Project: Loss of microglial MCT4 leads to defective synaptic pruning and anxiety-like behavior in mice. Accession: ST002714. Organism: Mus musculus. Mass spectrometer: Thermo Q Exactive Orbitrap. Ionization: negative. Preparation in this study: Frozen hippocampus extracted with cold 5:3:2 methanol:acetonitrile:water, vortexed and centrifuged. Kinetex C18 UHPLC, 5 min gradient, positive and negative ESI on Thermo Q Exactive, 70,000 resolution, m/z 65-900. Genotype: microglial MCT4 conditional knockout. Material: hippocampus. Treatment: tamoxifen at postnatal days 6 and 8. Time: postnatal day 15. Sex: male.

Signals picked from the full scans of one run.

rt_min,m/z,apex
4.22,240.945,2.5e4
4.22,232.965,2.4e4
4.22,223.019,2.0e4
4.22,182.988,1.7e4
4.22,209.003,1.7e4
4.22,118.950,1.6e4
4.22,194.988,1.5e4
4.22,246.981,1.4e4
4.22,142.995,1.4e4
4.22,200.944,1.4e4
4.22,196.928,1.3e4
4.22,200.954,1.2e4
4.22,220.913,1.1e4
4.22,184.874,8.8e3
4.22,128.979,8.7e3
4.22,270.942,8.4e3
4.22,102.955,8.0e3
4.22,222.014,7.5e3
4.22,135.055,7.5e3
4.22,162.066,7.5e3
4.22,258.986,7.2e3
4.22,236.921,7.1e3
4.22,224.915,6.9e3
4.22,260.975,6.7e3
4.22,274.906,6.5e3
4.22,128.958,6.0e3
4.22,198.931,5.9e3
4.22,181.875,5.8e3
4.22,184.915,5.8e3
4.22,248.996,5.7e3
4.22,256.926,5.4e3
4.22,255.960,4.9e3
4.22,244.874,4.8e3
4.22,129.018,4.7e3
4.22,300.952,4.4e3
4.22,157.920,4.3e3
4.22,153.021,3.8e3
4.22,118.968,3.5e3
4.23,100.984,8.7e4
4.23,162.959,4.8e4
4.23,254.961,3.9e4
4.23,204.970,3.6e4
4.23,190.954,3.1e4
4.23,218.949,2.5e4
4.23,164.963,1.2e4
4.23,163.061,1.1e4
4.23,163.966,1.1e4
4.23,168.027,8.9e3
4.23,244.970,8.7e3
4.23,144.922,8.2e3
4.23,276.942,8.0e3
4.23,369.021,7.7e3
4.23,168.972,7.6e3
4.23,278.931,7.4e3
4.23,158.943,6.9e3
4.23,314.927,6.1e3
4.23,291.007,5.6e3
4.23,262.927,5.6e3
4.23,138.997,5.5e3
4.23,186.876,4.9e3
4.23,294.903,4.8e3
4.23,234.980,4.5e3
4.23,222.926,3.9e3
4.23,192.077,3.9e3
4.23,258.942,3.8e3
4.23,322.873,3.8e3
4.23,125.023,3.4e3
4.23,344.855,3.3e3
4.24,82.028,8.9e4
4.24,178.972,4.3e4
4.24,164.956,3.6e4
4.24,152.977,2.9e4
4.24,188.938,2.7e4
4.24,198.965,2.5e4
4.24,184.949,2.5e4
4.24,214.939,1.8e4
4.24,146.965,1.6e4
4.24,178.902,1.5e4
4.24,122.966,1.3e4
4.24,142.974,1.1e4
4.24,166.956,1.1e4
4.24,138.909,1.0e4
4.24,164.977,7.7e3
4.24,260.852,7.5e3
4.24,230.955,7.4e3
4.24,150.961,7.2e3
4.24,159.066,7.1e3
4.24,186.938,6.9e3
4.24,246.959,5.9e3
4.24,207.998,5.4e3
4.24,264.854,5.4e3
4.24,268.924,4.3e3
4.24,154.011,4.2e3
4.24,97.028,4.0e3
4.24,268.942,3.8e3
4.24,310.935,3.2e3
4.24,262.852,1.1e4
4.24,135.030,8.2e3
4.24,196.022,7.5e3
4.24,142.981,5.8e3
4.24,196.935,5.4e3
4.24,187.061,4.3e3
4.24,286.973,3.9e3
4.24,180.925,3.9e3
4.24,180.972,3.8e3
4.24,114.979,3.3e3
4.26,154.927,6.3e3
4.26,182.874,5.4e3
4.26,83.032,4.8e3
4.26,180.874,3.6e3
4.26,137.023,3.3e3
4.27,80.024,4.0e3
4.27,195.938,3.9e3
4.27,176.928,3.2e3
4.28,258.852,4.6e3
4.29,256.854,5.9e3
4.30,162.888,8.3e3
4.30,259.853,6.6e3
4.30,147.048,3.2e3
4.30,243.872,3.2e3
4.30,292.946,4.3e3
4.30,114.029,3.9e3
4.30,162.102,3.7e3
4.30,140.977,3.2e3
4.30,235.100,3.0e3
4.31,95.023,5.2e4
4.31,177.902,3.5e3
4.31,151.039,3.4e3
4.31,100.967,2.8e3
4.32,94.976,1.4e4
4.33,135.030,8.7e3
4.33,161.912,4.9e3
4.33,272.860,4.3e3
4.33,242.941,4.1e3
4.33,233.924,4.0e3
4.33,342.797,2.9e3
4.34,311.013,4.3e3
4.34,255.960,4.2e3
4.34,334.797,3.8e3
4.34,253.866,3.8e3
4.34,336.795,3.6e3
4.35,141.021,4.4e3
4.35,235.871,4.3e3
4.36,98.023,1.0e5
4.36,86.023,1.0e5
4.36,83.026,4.7e3
4.36,96.971,4.2e3
4.36,261.853,3.7e3
4.36,156.040,3.7e3
4.36,173.056,3.1e3
4.37,112.954,4.1e3
4.37,123.038,3.2e3
4.37,161.889,7.4e3
4.37,339.796,4.2e3
4.37,118.049,3.5e3
4.37,114.037,2.9e3
4.38,337.796,6.0e3
4.38,96.044,4.0e3
4.38,172.949,3.0e3
4.39,100.998,4.6e4
4.39,97.003,1.0e4
4.39,99.990,8.1e3
4.39,80.000,4.9e3
4.39,313.931,2.8e3
4.40,139.014,3.9e3
4.41,96.959,7.5e4
4.41,175.953,3.2e3
4.42,136.014,3.8e3
4.42,162.887,8.5e3
4.42,115.002,5.5e3
4.43,96.959,7.5e4
4.43,82.028,7.1e4
4.43,134.895,4.6e3
4.43,154.995,3.4e3
4.43,180.951,3.1e3
4.43,130.956,2.9e3
4.46,184.072,3.4e3
4.46,154.994,3.4e3
4.46,242.941,3.4e3
4.46,162.018,3.2e3
4.46,100.008,3.0e3
4.47,95.979,9.3e4
4.48,116.932,6.2e3
4.48,162.888,5.2e3
4.48,300.912,3.7e3
4.48,303.083,3.1e3
4.48,83.000,3.0e3
4.48,128.958,2.8e3
4.49,256.865,4.9e3
4.49,254.865,3.4e3
4.49,151.061,2.9e3
4.49,182.056,4.1e3
4.49,164.977,2.8e3
4.50,98.023,1.0e5
4.50,96.959,7.6e4
4.51,91.029,8.5e4
4.51,116.932,7.0e3
4.51,137.054,2.9e3
4.52,95.979,9.8e4
4.52,103.013,7.6e4
